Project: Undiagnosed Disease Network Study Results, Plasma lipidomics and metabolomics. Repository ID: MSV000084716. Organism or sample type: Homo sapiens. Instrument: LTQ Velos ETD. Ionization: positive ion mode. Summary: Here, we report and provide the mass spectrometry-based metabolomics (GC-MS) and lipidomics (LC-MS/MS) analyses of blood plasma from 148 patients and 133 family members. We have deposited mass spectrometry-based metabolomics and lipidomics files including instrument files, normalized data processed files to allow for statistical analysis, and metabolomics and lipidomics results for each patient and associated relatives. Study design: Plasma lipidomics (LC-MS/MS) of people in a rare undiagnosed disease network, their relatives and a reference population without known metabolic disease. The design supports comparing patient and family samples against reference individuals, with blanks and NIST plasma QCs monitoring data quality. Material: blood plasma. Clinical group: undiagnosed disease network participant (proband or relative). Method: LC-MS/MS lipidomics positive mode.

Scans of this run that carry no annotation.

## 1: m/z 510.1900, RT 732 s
mass Intensity
461.0717 1.00
237.0482 0.20
239.0054 0.17
460.0728 0.08
238.0393 0.07

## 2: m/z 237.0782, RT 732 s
mass Intensity
219.1066 1.00
104.0770 0.23
105.0670 0.21
167.0805 0.09
161.2070 0.06
109.0807 0.05
172.1227 0.04
119.0999 0.04

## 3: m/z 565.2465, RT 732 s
mass Intensity
104.1067 1.00
509.1854 0.26
184.0731 0.23
223.0517 0.18
279.1141 0.18
453.1217 0.14
565.2477 0.14
271.2053 0.10
215.1431 0.09
105.1099 0.05
335.1766 0.05

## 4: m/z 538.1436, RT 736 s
mass Intensity
104.1067 1.00
184.0730 0.17

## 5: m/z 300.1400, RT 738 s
mass Intensity
283.2629 1.00
244.2916 0.68
264.2611 0.33
226.1441 0.26
282.2674 0.19
254.2132 0.15
258.2848 0.15
272.0504 0.14
145.0529 0.12
255.1305 0.12
199.1747 0.10
281.1387 0.09
155.8875 0.07
123.1372 0.07
125.1176 0.07
240.2517 0.06
137.1725 0.06
168.0553 0.06
262.0741 0.06
149.0210 0.05
150.1250 0.05
86.1151 0.05
201.1914 0.04
215.2758 0.04

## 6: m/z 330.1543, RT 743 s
mass Intensity
207.1688 1.00
186.0099 0.43
268.2772 0.29
313.1823 0.27
145.1630 0.17
312.2210 0.12
187.0814 0.10
270.3179 0.09
295.2019 0.08
272.2318 0.08
271.3234 0.07
256.2508 0.06
311.3321 0.05
167.1191 0.05
100.0408 0.04
284.2091 0.04

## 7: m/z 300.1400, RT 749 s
mass Intensity
283.2429 1.00
282.1620 0.70
241.1781 0.13
169.0798 0.10
263.8172 0.09
136.8953 0.07
258.0379 0.07
168.1390 0.06
255.3126 0.06
99.0349 0.06
232.1968 0.06
90.1162 0.06
199.1656 0.05
116.1041 0.05
151.0192 0.05
212.0935 0.05
113.0172 0.04
170.1112 0.04
156.1010 0.04

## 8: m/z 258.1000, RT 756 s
mass Intensity
241.1822 1.00
240.3022 0.37
199.1335 0.27
239.1932 0.17
186.1876 0.10
213.2545 0.08
190.1012 0.08
197.1739 0.07
95.0838 0.06
160.1495 0.06
168.0705 0.06
97.0134 0.05
130.1263 0.05
106.0654 0.05
124.0842 0.05
86.0975 0.05
199.9549 0.05
111.0934 0.05
185.1768 0.05
230.2292 0.04
224.2560 0.04
152.0798 0.04

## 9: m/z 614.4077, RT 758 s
mass Intensity
597.3982 1.00
596.5270 0.39
415.2545 0.29
554.4058 0.19
584.3883 0.15
555.4129 0.14
595.8636 0.12
529.2374 0.12
579.3733 0.09
227.1560 0.09
585.3240 0.08
553.6996 0.08
572.3436 0.06
353.1982 0.06
359.0421 0.05

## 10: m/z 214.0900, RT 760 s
mass Intensity
196.1235 1.00
197.0796 0.75
158.0325 0.37
98.9764 0.34
142.1355 0.29
138.0334 0.24
179.1613 0.22
168.1300 0.20
205.1725 0.18
129.8772 0.18
182.1950 0.16
180.1982 0.14
149.9247 0.12
152.0490 0.10
178.0429 0.09
114.0923 0.09
161.0107 0.07
123.0222 0.07
107.0151 0.07
101.0041 0.07
169.9845 0.06
204.0130 0.05
121.0243 0.05
156.1965 0.04
113.0323 0.04

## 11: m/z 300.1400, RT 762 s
mass Intensity
282.2870 1.00
283.1255 0.98
256.1716 0.21
272.2076 0.18
200.9235 0.16
242.1984 0.14
95.1169 0.14
101.0277 0.11
254.1950 0.11
128.0356 0.10
283.7333 0.09
248.1000 0.09
136.9234 0.08
163.0175 0.08
80.0710 0.07
100.0325 0.06
116.0833 0.06
97.1181 0.06
105.9404 0.04
107.9537 0.04
221.0246 0.04

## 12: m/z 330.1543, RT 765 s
mass Intensity
207.0547 1.00
268.2642 0.36
186.1105 0.29
313.2097 0.19
312.1005 0.19
311.2509 0.15
269.2257 0.14
270.2206 0.13
303.0541 0.09
272.1646 0.09
271.2755 0.08
206.0634 0.07
258.1021 0.07
145.1018 0.07
255.1007 0.07
137.0060 0.06
284.2235 0.06
249.1585 0.06
187.1347 0.04
180.9623 0.04

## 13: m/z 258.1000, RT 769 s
mass Intensity
241.2067 1.00
240.0577 0.49
199.0838 0.23
223.1835 0.20
158.0449 0.13
183.0986 0.11
147.1409 0.10
201.2320 0.10
197.0337 0.10
213.9541 0.10
215.1561 0.09
212.1476 0.09
184.0757 0.08
198.1541 0.07
229.1274 0.06
190.1534 0.06
200.0148 0.05
137.9451 0.05
188.1257 0.05
115.0597 0.04

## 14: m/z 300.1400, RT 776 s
mass Intensity
283.1922 1.00
282.2514 0.77
242.1658 0.29
284.1974 0.25
254.2741 0.20
128.1422 0.20
240.2817 0.17
243.2117 0.17
157.1758 0.16
239.1841 0.15
188.1095 0.13
247.1367 0.11
230.0320 0.11
227.0096 0.11
258.1918 0.11
200.1586 0.10
97.0377 0.09
226.1716 0.09
165.1019 0.09
73.0944 0.08
223.8323 0.08
225.2801 0.07
168.0101 0.07
244.1843 0.06
147.0486 0.06
126.1679 0.06
99.9166 0.05
184.2239 0.04

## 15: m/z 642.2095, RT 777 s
mass Intensity
355.0701 1.00
237.0793 0.50
285.0099 0.20
223.0638 0.19
299.0623 0.17
281.0515 0.15
341.0179 0.15
359.0294 0.11
266.9974 0.10
624.4228 0.05
241.8243 0.05
469.4580 0.05
482.9509 0.05
276.2308 0.05
282.7327 0.05
278.2043 0.05
241.8455 0.04
156.0828 0.04
583.9900 0.04

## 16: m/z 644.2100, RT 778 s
mass Intensity
595.0004 1.00
356.9904 0.45
373.0479 0.38
447.1012 0.27
355.0163 0.26
371.0593 0.23
609.1231 0.16
356.0195 0.12
372.0306 0.12
223.1128 0.10
579.1584 0.08
593.6205 0.06
445.1309 0.06
225.0195 0.05
446.0616 0.05
431.0693 0.05

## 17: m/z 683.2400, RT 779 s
mass Intensity
665.2824 1.00
625.4282 0.73
627.3818 0.42
639.2881 0.42
598.2132 0.41
383.2742 0.40
623.4496 0.40
609.4124 0.39
494.4222 0.34
666.3694 0.26
493.4482 0.24
547.2689 0.22
637.0370 0.21
620.3394 0.18
656.3672 0.16
647.5330 0.16
384.2372 0.16
323.0477 0.15
291.1465 0.15
622.7542 0.14
351.3732 0.14
371.1873 0.14
497.3856 0.14
621.5597 0.12
492.3884 0.12
391.0104 0.12
568.4767 0.10
595.4021 0.10

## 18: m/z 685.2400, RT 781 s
mass Intensity
668.3713 1.00
667.4998 0.39
685.2491 0.38
625.2046 0.29
627.4048 0.26
600.0377 0.20
441.2559 0.18
385.2979 0.17
376.0033 0.16
626.4866 0.13
379.0859 0.12
430.1115 0.12
505.1885 0.12
497.1921 0.12
643.4534 0.11
373.1785 0.10
609.4429 0.10
393.1284 0.09
372.2133 0.09
666.2906 0.09
355.9174 0.09
459.2689 0.09
503.4615 0.08
341.2327 0.07
649.1882 0.07
329.1924 0.07
389.7113 0.07
429.2071 0.07

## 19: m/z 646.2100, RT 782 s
mass Intensity
597.1635 1.00
611.0790 0.33
375.1982 0.31
359.1226 0.27
373.1385 0.27
357.0768 0.25
374.1447 0.18
627.5506 0.15
356.1423 0.12
595.9252 0.12
358.1031 0.12
581.2865 0.12
628.6200 0.11
449.1504 0.11
371.2754 0.11
447.2583 0.10
629.4110 0.10
225.1022 0.09
355.3322 0.09
585.6321 0.08
372.1609 0.08
448.2073 0.08
637.0524 0.07
614.5645 0.06
222.9112 0.06
587.5573 0.06
583.7043 0.06
446.2252 0.05

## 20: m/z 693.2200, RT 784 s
mass Intensity
675.4354 1.00
674.3268 0.92
676.4373 0.54
633.5767 0.48
634.4490 0.38
635.4244 0.28
632.4930 0.24
637.1608 0.19
661.4797 0.16
519.7262 0.14
600.4622 0.14
649.2323 0.12
619.5199 0.12
547.4106 0.12
631.4537 0.12
563.3376 0.11
657.4933 0.11
391.2438 0.10
671.5120 0.10
608.1465 0.09
617.6953 0.09
666.5320 0.09
345.2812 0.09
628.3832 0.09
357.1442 0.08
505.2372 0.08
415.3106 0.08
595.4452 0.08

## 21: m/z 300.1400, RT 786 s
mass Intensity
283.2395 1.00
282.2307 0.52
265.0913 0.29
240.0610 0.29
300.1420 0.19
111.0547 0.13
241.3017 0.11
271.2141 0.11
245.0974 0.09
198.1599 0.08
242.2610 0.07
205.1254 0.06
259.3222 0.05
114.0239 0.05
181.8197 0.04

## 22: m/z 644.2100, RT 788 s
mass Intensity
595.0488 1.00
357.0262 0.66
373.0444 0.37
354.9814 0.29
371.1878 0.28
609.0802 0.25
447.1136 0.22
594.2538 0.19
223.1122 0.16
626.6223 0.15
356.0061 0.14
459.3381 0.10
445.2091 0.08
372.2965 0.06
226.9742 0.06
446.4937 0.06
224.1155 0.05
627.5771 0.05
225.0490 0.05
625.6553 0.04
592.8594 0.04

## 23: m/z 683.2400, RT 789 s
mass Intensity
665.5497 1.00
625.3837 0.67
647.2200 0.46
598.7879 0.42
357.1896 0.42
597.9994 0.41
619.6703 0.39
664.4625 0.36
465.8295 0.33
627.4371 0.30
621.9263 0.30
623.5467 0.30
553.4683 0.28
501.3571 0.26
550.5309 0.25
306.1526 0.23
547.3611 0.22
645.3998 0.21
383.2379 0.21
420.2486 0.21
269.1369 0.20
641.2101 0.20
624.7502 0.19
428.1847 0.17
467.2666 0.17
314.2211 0.17
346.3818 0.17
371.2657 0.17

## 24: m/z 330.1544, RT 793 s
mass Intensity
207.0356 1.00
186.0278 0.35
268.1217 0.33
313.0571 0.26
312.1096 0.17
269.1789 0.12
272.2248 0.10
205.8946 0.09
258.0100 0.09
144.9895 0.09
311.0471 0.09
270.1598 0.08
165.0314 0.05
180.8565 0.05
256.1778 0.05
253.1242 0.05
254.9543 0.05
295.1391 0.04
271.0894 0.04

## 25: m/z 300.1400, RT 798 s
mass Intensity
282.2130 1.00
283.1597 0.85
258.2549 0.46
114.0169 0.26
128.9882 0.20
170.1757 0.15
237.1287 0.15
149.1375 0.14
169.0680 0.13
240.1305 0.12
84.9980 0.12
254.1898 0.11
125.0064 0.10
271.1823 0.10
154.1063 0.09
222.1766 0.08
204.9202 0.08
264.0693 0.08
153.1090 0.07
219.0129 0.05
168.0081 0.05
179.0823 0.05
199.0936 0.05
240.8754 0.04
268.3323 0.04
281.1542 0.04
265.1014 0.04

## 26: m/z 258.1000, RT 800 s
mass Intensity
241.1173 1.00
198.9588 0.42
189.9450 0.21
180.0514 0.16
185.9562 0.12
182.0414 0.11
213.1923 0.10
202.1131 0.09
134.0272 0.08
122.9789 0.07
159.0597 0.07
216.2154 0.06
104.0722 0.06
91.0725 0.05
188.2266 0.05
169.0457 0.04

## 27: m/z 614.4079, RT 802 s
mass Intensity
597.3682 1.00
596.4523 0.43
415.2036 0.24
579.1871 0.16
584.4564 0.11
556.2059 0.10
529.1238 0.08
595.4178 0.07
227.1360 0.07
185.9826 0.06
572.3979 0.05
550.8187 0.05
585.4060 0.05

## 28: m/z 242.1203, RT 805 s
mass Intensity
181.9265 1.00
224.2401 0.80
156.1344 0.29
200.0426 0.26
225.2141 0.23
214.0558 0.23
183.1489 0.22
199.1508 0.19
140.0939 0.18
142.1530 0.18
206.9230 0.17
152.0567 0.16
161.9762 0.14
169.1461 0.14
210.2567 0.14
81.0905 0.10
172.2226 0.10
179.0858 0.09
161.0386 0.09
228.9076 0.09
184.1534 0.09
196.0126 0.08
135.0042 0.08
198.0839 0.07
157.0796 0.05
107.0796 0.05
97.9173 0.05
115.0748 0.04

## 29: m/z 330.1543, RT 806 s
mass Intensity
207.1794 1.00
185.9918 0.43
313.2091 0.40
268.2575 0.23
312.1476 0.15
272.1931 0.15
269.2205 0.11
145.1291 0.10
258.0483 0.10
311.2262 0.07
138.0123 0.07
244.9844 0.06
198.1391 0.06
271.2743 0.06
197.0697 0.05
100.9209 0.05
175.1730 0.05
253.1711 0.05
295.2961 0.05
122.9516 0.05
256.2523 0.05
107.9285 0.04

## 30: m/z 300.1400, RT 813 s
mass Intensity
283.2074 1.00
282.3180 0.87
265.3150 0.16
272.1860 0.14
168.0237 0.13
83.0951 0.10
100.1193 0.09
240.1550 0.09
139.0917 0.08
241.1325 0.08
205.1565 0.08
210.1541 0.07
203.2463 0.07
151.0070 0.07
83.9223 0.06
123.0253 0.05

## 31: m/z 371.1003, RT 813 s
mass Intensity
285.0096 1.00
355.0697 0.85
266.9989 0.47
281.0512 0.09
299.0619 0.07
320.8546 0.06
149.0449 0.05

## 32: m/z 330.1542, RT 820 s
mass Intensity
207.1268 1.00
268.1715 0.41
186.0858 0.29
313.0961 0.20
272.1408 0.14
312.2916 0.14
295.0291 0.12
302.8005 0.10
270.0385 0.09
269.1863 0.08
311.3370 0.08
183.0587 0.06
256.1634 0.06
258.0598 0.06
271.2078 0.05
199.1147 0.05
244.9844 0.04

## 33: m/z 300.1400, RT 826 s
mass Intensity
283.2400 1.00
282.1723 0.65
241.1946 0.29
242.0366 0.22
238.0834 0.20
257.0344 0.20
243.2744 0.16
124.0281 0.11
70.9298 0.10
139.1197 0.10
194.1241 0.09
240.2826 0.08
191.1768 0.07
141.8813 0.06
211.0394 0.06
155.8965 0.06
258.0532 0.06
269.2663 0.05
171.0871 0.04

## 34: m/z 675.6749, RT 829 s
mass Intensity
184.0732 1.00
185.0767 0.29
186.0776 0.12

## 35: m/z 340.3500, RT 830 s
mass Intensity
323.3190 1.00
305.2753 0.51
322.3147 0.19
304.3040 0.07
303.3326 0.04

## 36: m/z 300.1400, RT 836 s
mass Intensity
283.2547 1.00
282.2252 0.55
240.2648 0.32
242.0936 0.28
184.1836 0.28
272.3026 0.27
174.1427 0.26
226.1576 0.25
211.2251 0.24
168.1247 0.18
70.1018 0.18
146.9420 0.12
285.0334 0.11
187.0388 0.10
255.1307 0.10
114.9697 0.10
237.1985 0.08
258.2011 0.08
205.1949 0.06
248.1920 0.06
212.1978 0.06
220.0134 0.06
223.0765 0.05
246.1199 0.05
265.1124 0.05
138.0627 0.04

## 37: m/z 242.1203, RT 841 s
mass Intensity
224.1789 1.00
182.1138 0.66
196.1530 0.26
183.2094 0.23
200.1006 0.22
225.1831 0.22
223.2756 0.17
214.1911 0.16
143.1164 0.16
154.1924 0.15
206.2090 0.14
97.0982 0.11
169.0011 0.10
159.0426 0.10
213.2619 0.09
153.0975 0.07
80.9306 0.07
194.0697 0.06
189.1239 0.06
121.0473 0.06
184.1931 0.06
166.1004 0.06
123.0418 0.05
171.1642 0.04
113.0820 0.04

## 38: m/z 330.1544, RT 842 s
mass Intensity
207.1094 1.00
186.0446 0.37
313.2526 0.29
268.3342 0.28
312.2870 0.19
272.2040 0.14
145.1346 0.12
165.0972 0.11
269.3177 0.10
258.2029 0.09
270.2535 0.09
155.0704 0.07
254.2631 0.06
195.0631 0.06
271.1764 0.06
137.0549 0.06
303.0014 0.05
196.9298 0.05
126.0347 0.05
123.0733 0.05
287.2820 0.04
295.2930 0.04
124.1552 0.04

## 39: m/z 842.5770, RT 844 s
mass Intensity
812.6251 1.00
808.6241 0.64
758.5369 0.58
522.1996 0.56
379.9733 0.46
796.8891 0.43
553.4717 0.41
766.2626 0.38
783.4500 0.32
672.5321 0.28
784.3550 0.27
583.5832 0.26
824.7964 0.24
406.2617 0.23
227.2320 0.21
768.1411 0.19
753.9037 0.19
615.9749 0.18
814.9451 0.17
806.1992 0.15
688.6404 0.15
349.2057 0.12
695.6777 0.11
437.2842 0.10
757.4260 0.09
658.6387 0.08

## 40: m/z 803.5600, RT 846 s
mass Intensity
219.0927 1.00
220.0854 0.69
786.2197 0.33
221.0586 0.17
730.3893 0.07
203.0308 0.06
204.0642 0.05
729.6143 0.04

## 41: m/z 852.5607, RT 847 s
mass Intensity
835.0545 1.00
765.4961 0.73
767.5869 0.69
835.6998 0.62
578.1132 0.41
717.2056 0.40
794.9415 0.37
758.8836 0.36
379.1512 0.36
441.4127 0.35
833.8322 0.34
789.5349 0.34
634.3684 0.33
820.8447 0.33
768.2238 0.30
571.7718 0.27
688.5051 0.27
808.5030 0.26
649.3708 0.25
737.9636 0.25
594.4083 0.24
806.2424 0.23
552.3942 0.23
792.6686 0.22
183.0098 0.22
825.2670 0.21
716.2073 0.21
583.4471 0.19

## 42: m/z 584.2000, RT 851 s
mass Intensity
237.0793 1.00
239.0758 0.56
238.0798 0.33
313.0954 0.07
311.0974 0.05

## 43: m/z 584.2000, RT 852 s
mass Intensity
535.1046 1.00
237.0624 0.22
239.0359 0.17
534.2305 0.10
238.0642 0.08
373.0636 0.04

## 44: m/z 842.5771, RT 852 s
mass Intensity
757.3268 1.00
762.3488 0.74
786.0991 0.28
712.2596 0.23
782.4250 0.19
714.6711 0.19
760.5618 0.12
806.0861 0.11
516.5085 0.09
469.4154 0.08
832.9749 0.08
509.4584 0.07
758.1625 0.07
824.5009 0.06
413.1956 0.06
804.4896 0.06
456.2591 0.05
652.4927 0.05
477.8416 0.05
779.6179 0.05
638.4973 0.05
755.6368 0.04

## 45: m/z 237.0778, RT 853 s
mass Intensity
219.1568 1.00
104.0476 0.93
179.0145 0.26
205.2462 0.20
191.1624 0.19
177.1985 0.18
105.0770 0.17
95.0932 0.12
220.1691 0.10
159.1426 0.09
190.1639 0.08
223.1226 0.06
167.0149 0.05
122.9216 0.05
90.9987 0.04

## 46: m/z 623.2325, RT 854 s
mass Intensity
567.3198 1.00
605.6357 0.25
604.5725 0.21
337.3528 0.21
606.4700 0.21
511.1402 0.19
563.2699 0.17
561.5210 0.12
614.9204 0.10
269.2553 0.09
564.3339 0.09
509.2074 0.08
539.2158 0.07
433.3530 0.06
534.9103 0.06
555.3327 0.06
181.1695 0.06
361.6547 0.06
545.2980 0.06
241.1862 0.06
239.0475 0.06
550.2177 0.05
586.6023 0.05
397.1523 0.05
424.4295 0.05
451.2988 0.05
548.6296 0.05
487.1010 0.04

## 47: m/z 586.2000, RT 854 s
mass Intensity
239.0760 1.00
237.0795 0.67
238.0799 0.42
240.0772 0.26
241.0722 0.19
313.0952 0.07

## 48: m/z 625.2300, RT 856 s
mass Intensity
569.3492 1.00
368.0421 0.71
525.3625 0.64
543.1984 0.57
606.3809 0.56
387.0283 0.56
568.3530 0.50
607.6341 0.50
331.1811 0.43
607.0323 0.42
413.7525 0.39
479.7676 0.37
233.9600 0.36
536.9517 0.34
135.9230 0.31
302.3161 0.30
416.3958 0.28
513.2437 0.23
165.0154 0.22
551.2151 0.22
590.1996 0.21
196.9389 0.21
269.9305 0.20
581.4666 0.20
443.4233 0.20
134.0121 0.18
337.1196 0.18
615.7233 0.18

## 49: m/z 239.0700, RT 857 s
mass Intensity
221.0746 1.00
181.0928 0.77
133.0452 0.57
211.7547 0.50
113.1111 0.42
209.2190 0.36
110.1373 0.31
89.0531 0.18
141.0724 0.16
194.9074 0.15
206.9162 0.15
177.1864 0.11
179.9796 0.10
80.9688 0.10
193.1835 0.08
104.1302 0.07
208.0044 0.04

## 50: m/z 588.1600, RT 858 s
mass Intensity
539.0855 1.00
588.1518 0.19
239.0870 0.18
538.1168 0.12
240.0981 0.09
241.0735 0.08
237.1399 0.06

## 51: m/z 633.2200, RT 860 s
mass Intensity
164.9208 1.00
363.0321 0.98
158.9324 0.90
350.6956 0.90
128.9958 0.89
332.2724 0.81
400.2654 0.81
210.0806 0.78
419.5047 0.77
162.9879 0.71
431.9085 0.71
263.7975 0.70
